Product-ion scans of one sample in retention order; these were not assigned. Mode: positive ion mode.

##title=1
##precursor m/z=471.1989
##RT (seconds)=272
(131.1212;3)
(181.1049;4)
(233.0762;24)
(234.0804;7)
(245.1624;3)
(259.8576;3)
(261.1100;100)
(262.0721;3)
(262.1148;12)
(263.1219;4)
(451.1988;3)
(456.2717;3)
(469.2020;5)
(469.2623;7)
END

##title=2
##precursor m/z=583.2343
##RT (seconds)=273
(201.1242;10)
(261.1087;13)
(267.1613;7)
(299.1171;5)
(337.0978;6)
(343.1522;6)
(403.1869;8)
(463.1823;15)
(523.2128;26)
(524.2221;12)
(581.2893;6)
(581.3206;7)
(581.4225;5)
(583.2332;100)
END

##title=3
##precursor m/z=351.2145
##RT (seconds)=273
(163.0631;12)
(163.1129;9)
(191.1519;9)
(231.0966;8)
(236.1260;11)
(279.2216;9)
(287.2036;8)
(291.1162;8)
(333.2461;8)
(335.2197;11)
(349.0823;15)
(349.1396;16)
(349.1932;100)
(349.2907;10)
END

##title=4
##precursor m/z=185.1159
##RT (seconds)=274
(97.0643;71)
(105.0327;81)
(116.0608;100)
(121.1024;90)
(126.0606;68)
(138.1294;69)
(145.0997;60)
(167.0683;58)
(167.1413;90)
END

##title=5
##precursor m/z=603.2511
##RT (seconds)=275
(114.0950;4)
(245.1434;4)
(261.1101;28)
(262.1082;7)
(293.1718;4)
(305.1634;4)
(365.0133;5)
(365.0719;5)
(365.1380;100)
(366.1396;19)
(367.2393;8)
(384.1971;4)
(393.1933;5)
(419.2289;5)
END

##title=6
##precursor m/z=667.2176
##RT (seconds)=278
(181.1075;9)
(293.1913;10)
(335.1943;12)
(337.1077;89)
(338.0874;12)
(338.1141;17)
(349.2095;9)
(351.1571;11)
(351.2166;23)
(353.0942;100)
(353.2245;20)
(354.1074;31)
(664.3285;9)
(665.3206;10)
END

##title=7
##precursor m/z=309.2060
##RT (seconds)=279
(81.0740;22)
(153.0524;16)
(175.0921;17)
(177.0932;18)
(225.1026;16)
(245.1877;26)
(263.0301;18)
(275.1887;23)
(275.2092;34)
(291.1960;100)
(292.1686;23)
(292.2051;17)
(293.1157;22)
(293.2097;18)
END

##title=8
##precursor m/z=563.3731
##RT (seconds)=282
(125.0893;2)
(177.1171;3)
(184.1272;2)
(227.1284;3)
(233.0775;7)
(261.0990;3)
(337.1003;5)
(346.1780;2)
(351.2240;3)
(353.0996;25)
(354.1042;5)
(481.2528;2)
(561.3410;6)
(563.3769;100)
END

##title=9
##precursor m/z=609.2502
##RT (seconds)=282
(227.1248;5)
(227.1478;5)
(249.1313;4)
(261.1090;7)
(309.1513;9)
(337.0975;4)
(347.1892;4)
(353.0947;4)
(429.1796;4)
(489.2047;6)
(490.2204;5)
(549.2222;18)
(550.2263;4)
(609.2487;100)
END

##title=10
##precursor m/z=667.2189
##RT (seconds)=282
(169.1022;12)
(227.1458;9)
(335.1851;7)
(335.2173;8)
(337.1043;100)
(338.1035;17)
(339.1142;6)
(353.0990;81)
(353.2000;7)
(354.1024;17)
(355.1071;8)
(549.2342;12)
(609.2491;33)
(610.2386;8)
END

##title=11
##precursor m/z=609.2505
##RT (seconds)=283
(169.0957;6)
(227.1469;5)
(233.0800;6)
(261.1034;6)
(267.1613;8)
(287.1494;6)
(313.0641;6)
(353.1146;6)
(365.1390;10)
(489.2084;9)
(549.2442;22)
(550.2372;11)
(607.3122;6)
(609.2534;100)
END

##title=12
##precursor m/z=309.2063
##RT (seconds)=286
(142.0787;32)
(163.0779;27)
(171.1121;29)
(175.1039;78)
(189.0962;38)
(249.1047;26)
(273.1826;51)
(289.1773;58)
(291.1962;100)
(292.1916;53)
(293.2137;38)
(307.1462;32)
(307.1902;65)
(309.2109;98)
END

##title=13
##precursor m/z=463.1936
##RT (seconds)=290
(164.0710;3)
(170.0850;3)
(230.1898;3)
(243.0794;8)
(247.1271;3)
(261.0969;3)
(261.1458;3)
(275.1809;3)
(276.1960;3)
(310.2119;4)
(341.1509;13)
(445.3402;3)
(461.2039;6)
(463.1929;100)
END

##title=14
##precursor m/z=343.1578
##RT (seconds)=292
(93.0738;5)
(105.0147;10)
(105.0359;17)
(107.0351;5)
(149.0585;6)
(163.0392;7)
(163.0765;100)
(164.0737;6)
(209.0583;11)
(215.0407;5)
(255.1257;5)
(289.1808;5)
(295.2237;7)
(319.1359;6)
END

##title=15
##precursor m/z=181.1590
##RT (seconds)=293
(83.0879;7)
(95.0897;13)
(97.0670;5)
(107.0754;7)
(111.0798;8)
(121.0993;9)
(123.1216;6)
(135.1156;6)
(157.9764;5)
(159.9329;7)
(163.1454;21)
(164.1474;7)
(166.9703;5)
(181.1551;100)
END

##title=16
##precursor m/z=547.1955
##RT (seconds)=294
(83.0517;3)
(171.1088;3)
(200.1533;3)
(223.0420;3)
(233.0779;26)
(313.1480;3)
(335.0923;10)
(336.0954;4)
(337.0357;10)
(337.1064;100)
(337.2027;3)
(338.1102;24)
(339.1291;4)
(545.2949;3)
END

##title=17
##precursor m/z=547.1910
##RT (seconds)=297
(214.0576;3)
(229.1446;3)
(233.0834;12)
(234.0769;7)
(261.1106;2)
(262.1051;4)
(335.0940;3)
(336.0930;5)
(337.1038;100)
(338.1108;19)
(446.2690;2)
(544.2540;3)
(545.2752;3)
(545.3203;3)
END

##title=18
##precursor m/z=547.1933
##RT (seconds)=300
(233.0809;29)
(261.1132;20)
(303.1245;4)
(307.0928;47)
(308.0996;12)
(309.1035;6)
(335.1667;5)
(335.2145;13)
(336.2254;13)
(337.1018;100)
(338.0714;7)
(338.1071;18)
(339.1216;7)
(545.3284;5)
END

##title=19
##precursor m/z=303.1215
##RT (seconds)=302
(140.0678;6)
(145.0822;4)
(172.0412;4)
(187.1155;4)
(189.1705;5)
(197.1554;4)
(201.1107;5)
(234.0814;4)
(250.2248;5)
(259.1630;6)
(267.2335;4)
(286.1756;6)
(287.1930;6)
(303.1200;100)
END

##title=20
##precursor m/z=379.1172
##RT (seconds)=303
(94.0729;13)
(141.1312;13)
(155.1079;13)
(163.0792;12)
(172.1319;13)
(209.1410;14)
(219.1741;13)
(233.1234;13)
(249.1397;18)
(250.1361;12)
(277.2131;12)
(311.1711;13)
(377.2061;23)
(379.1193;100)
END

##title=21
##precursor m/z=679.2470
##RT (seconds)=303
(184.0745;3)
(335.2198;9)
(336.2220;5)
(337.1035;58)
(338.1088;10)
(361.2001;3)
(363.2159;3)
(365.0445;4)
(365.1353;100)
(366.1397;20)
(367.1503;5)
(367.2080;5)
(367.2613;3)
(677.3281;6)
END

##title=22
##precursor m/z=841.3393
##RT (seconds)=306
(169.1046;5)
(221.1319;4)
(279.1760;7)
(481.2202;4)
(541.2393;5)
(601.2542;5)
(661.2954;5)
(662.2914;4)
(721.2997;7)
(781.2307;4)
(781.3290;18)
(782.3191;12)
(783.3403;4)
(841.3437;100)
END

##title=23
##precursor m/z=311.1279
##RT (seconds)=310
(101.0507;10)
(141.0919;19)
(142.9182;11)
(142.9405;14)
(151.1207;11)
(185.1141;16)
(199.0831;16)
(277.2203;14)
(291.1896;37)
(292.1947;22)
(293.2154;16)
(295.2221;31)
(309.2089;13)
(311.1245;100)
END

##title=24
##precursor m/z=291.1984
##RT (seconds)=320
(99.0816;10)
(135.0983;9)
(147.1042;9)
(151.1143;9)
(173.0838;11)
(179.1350;10)
(189.1303;10)
(193.1247;24)
(207.1507;12)
(213.2138;9)
(219.0674;13)
(219.1353;10)
(274.1879;11)
(291.1959;100)
END

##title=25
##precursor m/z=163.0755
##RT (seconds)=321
(105.0354;33)
(163.0726;100)
END

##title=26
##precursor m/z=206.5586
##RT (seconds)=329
(105.0288;100)
(149.0029;23)
(160.9838;23)
(167.0793;16)
(194.9657;28)
(197.0134;30)
(204.0595;9)
END

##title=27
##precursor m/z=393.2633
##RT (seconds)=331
(105.0356;54)
(149.0601;50)
(163.0661;100)
(171.1116;47)
(177.0828;40)
(181.0863;41)
(222.1480;51)
(227.0252;41)
(233.1879;68)
(261.1121;54)
(337.0936;41)
(373.2322;40)
(391.1770;43)
(391.2455;78)
END

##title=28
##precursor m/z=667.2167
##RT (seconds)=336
(233.0784;4)
(337.1035;100)
(337.2310;2)
(338.1082;22)
(339.1053;3)
(339.2494;2)
(353.0991;11)
(354.0999;6)
(355.1870;3)
END

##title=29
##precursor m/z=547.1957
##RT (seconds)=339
(233.0774;19)
(234.0827;5)
(253.0673;2)
(291.1811;2)
(307.1981;3)
(319.2278;3)
(337.1041;100)
(337.2351;3)
(338.1036;23)
(339.1065;4)
(423.1311;4)
(545.1753;25)
(545.3073;5)
(545.3619;11)
END

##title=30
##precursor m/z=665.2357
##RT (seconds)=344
(333.2104;2)
(337.1055;75)
(338.1085;15)
(339.1178;2)
(351.1206;100)
(352.1228;22)
(353.1262;4)
(395.2820;3)
(663.4213;4)
END

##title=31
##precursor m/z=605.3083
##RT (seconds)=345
(261.1057;4)
(291.1956;12)
(333.2073;7)
(334.2055;5)
(335.2236;5)
(337.0212;4)
(337.1055;100)
(338.0410;3)
(338.1101;16)
(339.1042;4)
(351.1218;3)
(365.0986;3)
(365.1398;14)
(603.2880;3)
END

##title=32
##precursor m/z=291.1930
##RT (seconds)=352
(105.0707;3)
(123.1136;2)
(132.0944;3)
(151.0628;4)
(151.0983;2)
(161.0935;2)
(195.0679;2)
(249.1456;3)
(251.1435;3)
(253.1608;2)
(274.2102;3)
(275.2057;2)
(289.2657;2)
(291.1913;100)
END

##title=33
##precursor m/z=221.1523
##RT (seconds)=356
(105.0316;86)
(161.0844;100)
(165.0842;79)
(199.0667;52)
(200.9545;79)
(203.1998;88)
(215.0239;78)
END

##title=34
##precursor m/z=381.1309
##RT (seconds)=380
(151.1155;9)
(169.0995;10)
(195.1338;11)
(250.1455;10)
(261.1025;63)
(263.1119;11)
(317.1575;16)
(343.2361;13)
(363.3150;21)
(371.1268;11)
(379.0629;14)
(379.1484;63)
(379.2796;72)
(381.1359;100)
END

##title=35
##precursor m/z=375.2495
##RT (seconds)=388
(149.0673;2)
(151.0954;2)
(153.1332;2)
(163.0593;2)
(177.0555;2)
(184.0699;3)
(195.1148;2)
(196.1224;2)
(235.1479;3)
(242.0534;2)
(243.0940;2)
(341.1952;2)
(373.2214;3)
(375.2523;100)
END

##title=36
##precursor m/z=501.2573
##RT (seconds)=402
(215.0477;7)
(233.0567;3)
(287.0663;3)
(343.1369;2)
(345.1398;5)
(371.1214;8)
(399.2089;5)
(427.2089;2)
(445.1552;4)
(445.1945;12)
(446.1778;3)
(499.3093;2)
(499.3522;4)
(501.2576;100)
END

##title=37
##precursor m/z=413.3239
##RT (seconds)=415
(97.0990;2)
(121.0977;2)
(165.0490;2)
(171.1379;2)
(178.1707;2)
(184.0699;4)
(204.1178;2)
(248.0338;2)
(299.1025;3)
(395.3604;2)
(396.3477;2)
(411.2643;3)
(411.3082;3)
(413.3207;100)
END

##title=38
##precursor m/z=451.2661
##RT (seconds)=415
(91.0599;6)
(131.0076;6)
(187.0982;13)
(229.1501;8)
(243.1568;7)
(243.2010;6)
(247.1998;6)
(262.0814;7)
(300.3018;6)
(367.3080;7)
(417.3305;7)
(449.2214;12)
(449.2598;14)
(451.2648;100)
END

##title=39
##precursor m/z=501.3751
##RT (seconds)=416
(117.0682;3)
(117.0914;4)
(165.1371;4)
(221.2009;7)
(261.1013;13)
(262.1068;8)
(275.1445;5)
(280.2207;3)
(433.2521;3)
(498.2764;19)
(499.2137;3)
(499.2781;11)
(499.3635;5)
(501.3758;100)
END

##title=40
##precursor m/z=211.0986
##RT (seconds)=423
(83.0392;13)
(85.0646;17)
(95.0796;16)
(99.1126;18)
(105.0337;30)
(123.1201;9)
(149.0605;100)
END

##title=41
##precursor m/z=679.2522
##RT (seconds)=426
(227.1236;2)
(251.1169;2)
(275.1527;2)
(337.1056;39)
(338.1039;5)
(348.2625;2)
(365.1363;100)
(366.1410;22)
(367.1422;4)
(445.2263;2)
(676.4118;3)
(677.2770;4)
(677.3347;4)
(677.4805;23)
END

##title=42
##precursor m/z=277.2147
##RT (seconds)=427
(123.1126;7)
(124.1159;5)
(135.1146;6)
(150.1341;8)
(195.1387;6)
(217.1627;4)
(233.1492;7)
(261.2632;8)
(275.0703;3)
(275.3279;2)
(277.2122;100)
END

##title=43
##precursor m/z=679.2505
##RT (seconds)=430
(337.0190;3)
(337.1042;43)
(338.1091;11)
(339.1089;3)
(349.2647;2)
(353.2695;3)
(365.1366;100)
(366.1410;25)
(367.1417;5)
(677.2361;3)
(677.4845;10)
END

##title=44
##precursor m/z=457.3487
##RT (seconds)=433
(149.0645;5)
(175.1327;5)
(177.0933;6)
(191.1808;9)
(199.0989;6)
(271.0832;8)
(315.2383;8)
(327.1505;10)
(333.2426;8)
(365.2915;5)
(395.3383;9)
(421.3338;6)
(455.3207;7)
(457.3475;100)
END

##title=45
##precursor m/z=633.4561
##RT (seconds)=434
(159.1149;2)
(265.1107;2)
(325.1982;2)
(335.2231;1)
(337.1073;2)
(349.2169;2)
(353.2565;2)
(507.2422;1)
(613.4396;2)
(630.4318;2)
(631.3779;3)
(631.4187;4)
(631.4648;4)
(633.4537;100)
END

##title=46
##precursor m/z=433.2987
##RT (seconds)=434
(109.0978;76)
(114.0560;81)
(124.1303;93)
(176.1172;62)
(184.0779;64)
(228.1728;72)
(232.9771;66)
(239.1667;72)
(311.2555;65)
(317.2033;100)
(355.3348;64)
(414.3285;92)
(431.2853;80)
(431.3593;73)
END

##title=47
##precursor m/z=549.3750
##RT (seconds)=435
(233.0704;7)
(261.0966;5)
(271.1589;6)
(277.2131;6)
(321.2089;4)
(321.2927;5)
(337.1076;38)
(338.1073;6)
(365.2392;5)
(531.3752;5)
(546.4084;39)
(547.3566;36)
(547.4058;20)
(549.3719;100)
END

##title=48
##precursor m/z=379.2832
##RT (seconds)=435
(107.0868;21)
(156.1448;20)
(171.1192;24)
(175.1488;13)
(203.1858;19)
(255.1829;15)
(256.1845;13)
(259.1884;14)
(313.2973;14)
(361.1956;15)
(362.3228;19)
(377.2463;15)
(377.2828;23)
(379.2880;100)
END

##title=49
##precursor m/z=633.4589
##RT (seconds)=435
(165.0787;4)
(184.0787;6)
(236.1412;4)
(285.2242;6)
(308.2774;5)
(335.2243;7)
(337.1031;5)
(630.3992;4)
(630.4333;5)
(630.4694;6)
(631.3665;8)
(631.4249;16)
(631.5039;5)
(633.4554;100)
END

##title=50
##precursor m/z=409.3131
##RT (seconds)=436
(107.0843;24)
(125.0723;26)
(173.0899;34)
(196.1385;31)
(234.1863;27)
(237.1602;25)
(277.2151;27)
(321.2149;25)
(391.2626;34)
(391.3064;50)
(393.2884;30)
(393.3172;30)
(407.2659;27)
(409.3143;100)
END

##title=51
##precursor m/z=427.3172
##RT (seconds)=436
(163.0702;51)
(179.1383;62)
(224.1272;49)
(285.1966;82)
(295.2466;54)
(299.2420;47)
(340.2732;51)
(409.2809;47)
(409.3010;62)
(409.3569;47)
(411.3309;65)
(425.3034;100)
(425.3362;85)
(425.3761;63)
END

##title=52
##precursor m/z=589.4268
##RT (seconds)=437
(165.0916;3)
(257.1913;2)
(284.1627;3)
(295.2225;2)
(395.2026;5)
(395.3748;2)
(411.3610;8)
(531.2258;3)
(573.3924;3)
(587.2431;3)
(587.2922;20)
(587.3502;4)
(587.3865;4)
(589.4275;100)
END

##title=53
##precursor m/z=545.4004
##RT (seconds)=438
(233.0711;3)
(243.1322;5)
(248.1568;2)
(251.0249;2)
(271.1561;2)
(297.2749;2)
(325.2356;3)
(337.0471;3)
(337.0967;12)
(339.2816;3)
(526.3651;3)
(543.2715;2)
(543.3819;6)
(545.4009;100)
END

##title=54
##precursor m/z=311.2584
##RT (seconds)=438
(97.0297;59)
(113.0919;43)
(123.1137;43)
(141.0600;39)
(149.0286;41)
(161.1060;41)
(181.1237;38)
(181.1459;45)
(198.1864;52)
(253.1845;38)
(261.2341;43)
(279.2252;100)
(293.1782;45)
(293.2136;82)
END

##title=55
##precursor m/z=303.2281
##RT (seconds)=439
(89.0238;37)
(135.0270;27)
(145.0867;100)
(146.0923;28)
(201.1197;28)
(214.0717;43)
(219.1505;23)
(233.2253;40)
(247.1289;24)
(259.2526;22)
(283.2537;35)
(285.2207;30)
(301.1640;48)
END

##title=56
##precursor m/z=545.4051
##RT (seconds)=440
(111.1177;10)
(132.0920;9)
(167.0635;10)
(177.1092;9)
(187.0972;16)
(233.0843;13)
(244.1368;12)
(250.1702;10)
(313.2615;9)
(337.1064;99)
(339.2946;12)
(543.3026;15)
(543.4669;9)
(545.4041;100)
END

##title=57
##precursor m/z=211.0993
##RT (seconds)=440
(105.0265;27)
(149.0604;100)
(150.0601;17)
END

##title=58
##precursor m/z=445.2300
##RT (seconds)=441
(110.1079;10)
(124.1165;9)
(177.0212;13)
(233.0679;16)
(259.0349;13)
(285.1486;12)
(315.1002;20)
(389.1523;13)
(401.3533;15)
(425.3599;13)
(427.3522;12)
(443.1907;10)
(443.2650;17)
(443.3322;100)
END

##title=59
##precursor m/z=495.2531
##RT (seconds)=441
(109.1090;22)
(277.2187;38)
(278.2222;21)
(293.2094;27)
(295.2397;53)
(296.2193;25)
(365.1880;24)
(365.2027;22)
(441.1514;30)
(441.1824;26)
(441.2134;66)
(492.3007;24)
(493.3160;24)
(495.2566;100)
END

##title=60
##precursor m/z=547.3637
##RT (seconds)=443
(121.0646;3)
(133.0856;4)
(230.1332;3)
(241.0474;3)
(251.1228;5)
(269.2053;3)
(283.1055;4)
(313.2480;3)
(337.1067;20)
(359.2290;3)
(545.3376;6)
(545.3758;8)
(545.4011;10)
(547.3583;100)
END

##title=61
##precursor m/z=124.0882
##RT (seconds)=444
(122.9078;10)
(123.0662;8)
(123.0945;11)
(124.0542;4)
(124.0892;100)
END

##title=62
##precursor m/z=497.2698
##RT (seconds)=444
(122.1120;8)
(154.0893;7)
(173.0733;7)
(173.1189;8)
(189.1235;11)
(227.1245;8)
(245.1419;9)
(277.2107;21)
(295.2208;13)
(441.2115;21)
(442.2047;7)
(495.2519;29)
(495.3548;10)
(497.2680;100)
END

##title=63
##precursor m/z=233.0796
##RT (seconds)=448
(163.1549;8)
(233.0779;100)
END

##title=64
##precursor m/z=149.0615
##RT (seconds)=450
(105.0293;58)
(106.0377;28)
(149.0607;100)
END

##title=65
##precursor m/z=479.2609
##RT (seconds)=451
(97.1069;48)
(124.0264;46)
(199.1338;100)
(213.1384;42)
(219.2159;51)
(224.0846;48)
(235.1968;44)
(309.1713;47)
(321.2763;63)
(357.3623;42)
(399.3289;67)
(459.3100;50)
(459.3524;84)
(477.3575;60)
END

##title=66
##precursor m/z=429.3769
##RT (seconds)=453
(164.1510;8)
(177.1324;8)
(212.1388;8)
(325.2885;13)
(332.2541;8)
(359.2989;9)
(393.3531;16)
(394.3696;10)
(411.3058;13)
(411.3576;25)
(412.3734;8)
(427.2971;19)
(427.3480;23)
(429.3741;100)
END

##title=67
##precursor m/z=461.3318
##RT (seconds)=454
(173.1381;30)
(227.1818;31)
(275.1600;34)
(335.3045;26)
(402.2735;31)
(426.3073;32)
(427.3571;38)
(442.3758;35)
(443.2896;60)
(443.3173;100)
(444.3345;50)
(445.3501;41)
(445.3766;45)
(459.2842;40)
END

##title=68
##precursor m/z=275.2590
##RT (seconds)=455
(173.1177;46)
(177.1591;60)
(204.1806;36)
(219.0692;33)
(257.1698;32)
(257.2475;100)
(275.2618;38)
END

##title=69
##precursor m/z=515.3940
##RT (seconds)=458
(191.1847;7)
(213.1105;6)
(215.1197;6)
(231.1176;15)
(239.2362;13)
(249.1768;5)
(257.2356;7)
(257.2501;8)
(339.2901;15)
(340.2975;6)
(453.3367;8)
(495.3632;8)
(513.3688;6)
(515.3938;100)
END

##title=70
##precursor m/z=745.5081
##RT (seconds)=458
(91.0578;8)
(167.1125;6)
(175.1416;7)
(184.0703;9)
(262.1790;7)
(309.2953;7)
(392.1778;12)
(429.3676;7)
(433.2756;12)
(447.3452;8)
(630.4147;10)
(728.5382;7)
(743.4924;8)
(745.5006;100)
END

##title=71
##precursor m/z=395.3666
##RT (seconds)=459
(89.0506;23)
(97.0981;23)
(131.0893;24)
(132.0905;23)
(132.1095;29)
(133.1047;23)
(161.1366;25)
(163.1488;23)
(227.1725;42)
(376.3179;32)
(393.1754;27)
(393.3105;62)
(393.3524;24)
(395.3707;100)
END

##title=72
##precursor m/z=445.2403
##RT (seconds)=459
(131.0699;11)
(185.1089;12)
(197.1178;11)
(201.1669;12)
(215.1517;12)
(233.0851;14)
(235.2132;11)
(263.2596;12)
(315.1004;13)
(341.2992;12)
(389.1649;13)
(389.1989;12)
(443.2795;19)
(443.3383;100)
END

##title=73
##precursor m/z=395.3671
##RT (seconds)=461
(95.0847;36)
(131.0896;38)
(157.0987;41)
(159.1170;51)
(197.1234;37)
(199.1256;57)
(211.1586;36)
(215.1570;36)
(221.1044;39)
(224.2395;39)
(249.1667;50)
(282.1920;36)
(337.0782;39)
(393.3155;100)
END

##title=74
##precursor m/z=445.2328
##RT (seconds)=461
(165.1579;7)
(173.1263;7)
(177.0308;11)
(233.0780;17)
(259.0302;11)
(315.0983;11)
(343.1645;9)
(389.1641;8)
(425.2897;7)
(425.3042;8)
(427.3575;17)
(443.2933;11)
(443.3294;26)
(445.2349;100)
END

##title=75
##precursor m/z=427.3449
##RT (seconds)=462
(95.0502;10)
(139.1503;11)
(171.0902;10)
(173.0955;11)
(187.1306;11)
(219.1651;10)
(257.1844;15)
(260.1522;15)
(355.3261;13)
(407.3298;16)
(408.3576;10)
(411.3622;21)
(425.3421;35)
(427.3458;100)
END

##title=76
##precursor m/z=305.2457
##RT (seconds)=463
(91.0543;22)
(122.0941;18)
(129.1167;17)
(145.0772;28)
(145.0901;32)
(146.0864;20)
(173.0922;20)
(177.0796;17)
(185.1262;22)
(201.1269;19)
(209.1371;31)
(303.2747;12)
(305.2414;100)
END

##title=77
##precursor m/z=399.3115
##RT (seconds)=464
(95.0872;52)
(97.0642;100)
(105.0339;48)
(115.0477;44)
(125.0661;42)
(151.1076;41)
(175.1498;42)
(203.1922;50)
(246.1519;42)
(365.3758;42)
(379.3266;69)
(380.2523;41)
(397.2921;94)
(397.3193;72)
END

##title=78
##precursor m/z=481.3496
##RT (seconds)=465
(85.0264;5)
(93.0769;4)
(95.0761;4)
(195.1012;5)
(195.9929;5)
(227.1190;6)
(227.9914;4)
(241.1111;4)
(293.2224;4)
(463.3418;4)
(479.2625;4)
(479.3147;10)
(479.3463;12)
(481.3509;100)
END

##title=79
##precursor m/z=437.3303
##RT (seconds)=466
(95.0723;47)
(103.0435;37)
(143.0802;45)
(170.0535;36)
(191.1907;39)
(201.1610;40)
(227.0962;54)
(254.2999;39)
(295.2420;37)
(311.2779;99)
(313.2802;42)
(319.2704;41)
(420.3116;39)
(435.2701;100)
END

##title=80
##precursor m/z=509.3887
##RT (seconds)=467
(85.1000;7)
(97.0957;9)
(105.0343;9)
(170.1333;8)
(230.1203;10)
(334.2166;8)
(335.1854;8)
(337.2870;13)
(467.3503;16)
(491.3601;16)
(507.2925;8)
(507.3321;8)
(507.4197;9)
(509.3828;100)
END

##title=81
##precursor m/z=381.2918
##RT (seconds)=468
(157.1022;21)
(167.0943;10)
(180.0904;12)
(238.1266;10)
(239.1362;13)
(319.3320;13)
(337.2483;12)
(341.1772;11)
(344.6583;16)
(357.1869;18)
(365.2157;14)
(379.1566;10)
(379.2947;11)
(381.2908;100)
END

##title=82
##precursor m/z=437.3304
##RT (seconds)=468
(123.0753;82)
(157.1287;66)
(199.2033;64)
(217.1078;70)
(249.2036;96)
(307.1562;54)
(311.2765;84)
(326.2094;56)
(338.2767;60)
(369.2635;58)
(395.2365;62)
(421.2780;65)
(421.3265;71)
(435.2809;100)
END

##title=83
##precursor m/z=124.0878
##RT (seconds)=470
(124.0863;100)
(124.1106;14)
END

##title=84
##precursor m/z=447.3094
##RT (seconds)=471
(110.0623;11)
(125.1357;10)
(149.1296;11)
(153.0904;12)
(178.1731;13)
(201.1498;10)
(259.0033;11)
(303.2242;95)
(304.2390;30)
(321.2306;11)
(343.1471;13)
(445.2300;100)
(445.3347;22)
(445.3621;27)
END

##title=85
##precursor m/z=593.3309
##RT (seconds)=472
(101.0622;4)
(275.2084;4)
(279.2265;6)
(291.1940;4)
(437.7598;4)
(458.3886;4)
(463.1868;5)
(491.2554;6)
(537.2639;22)
(538.2789;6)
(591.3077;10)
(591.3765;6)
(591.4001;6)
(593.3295;100)
END

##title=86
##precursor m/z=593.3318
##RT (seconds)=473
(111.0795;7)
(131.0766;7)
(160.1197;6)
(207.1406;6)
(250.1154;7)
(263.2374;7)
(281.2482;15)
(339.2801;7)
(537.2706;14)
(556.5169;6)
(591.3300;17)
(591.4061;15)
(591.4399;11)
(593.3276;100)
END

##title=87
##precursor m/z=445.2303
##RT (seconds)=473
(107.0848;24)
(119.0832;13)
(165.0947;15)
(179.0702;15)
(195.1468;13)
(258.9331;14)
(297.2004;12)
(315.1022;15)
(382.2832;12)
(389.1622;18)
(425.3478;14)
(443.3042;25)
(443.3434;40)
(445.2313;100)
END

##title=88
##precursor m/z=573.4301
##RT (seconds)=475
(81.0659;7)
(95.0873;6)
(115.0770;8)
(172.0409;6)
(177.1236;6)
(259.1954;6)
(261.1138;7)
(318.2478;7)
(337.0882;8)
(365.1371;10)
(395.3288;7)
(509.4240;7)
(571.3990;7)
(573.4340;100)
END

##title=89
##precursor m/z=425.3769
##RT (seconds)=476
(109.0936;87)
(129.0974;52)
(135.1200;52)
(180.9707;55)
(180.9884;66)
(187.1482;73)
(189.1563;93)
(205.1980;54)
(224.2046;55)
(237.0556;77)
(245.1558;59)
(293.1086;52)
(343.2871;57)
(407.3666;100)
END

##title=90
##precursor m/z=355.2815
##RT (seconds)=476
(99.0830;11)
(198.1913;13)
(203.1094;12)
(210.2329;10)
(231.1750;9)
(233.2240;10)
(238.2182;10)
(263.2423;8)
(331.3193;18)
(332.3127;18)
(339.2314;12)
(353.0677;11)
(353.2816;9)
(355.2787;100)
END

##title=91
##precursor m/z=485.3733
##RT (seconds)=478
(154.1989;4)
(167.1044;6)
(200.1901;4)
(229.1265;5)
(283.1614;4)
(283.2804;6)
(295.2116;4)
(345.2387;4)
(361.1293;4)
(449.3910;5)
(482.3796;4)
(483.2744;4)
(483.3329;4)
(485.3790;100)
END

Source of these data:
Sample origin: Homo sapiens
MS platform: maXis
Run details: clinical group: deceased; extract: 80% methanol; material: skin swab; method: reverse phase C18, positive ESI, maXis II; treatment: decomposition of donor body outdoors
Data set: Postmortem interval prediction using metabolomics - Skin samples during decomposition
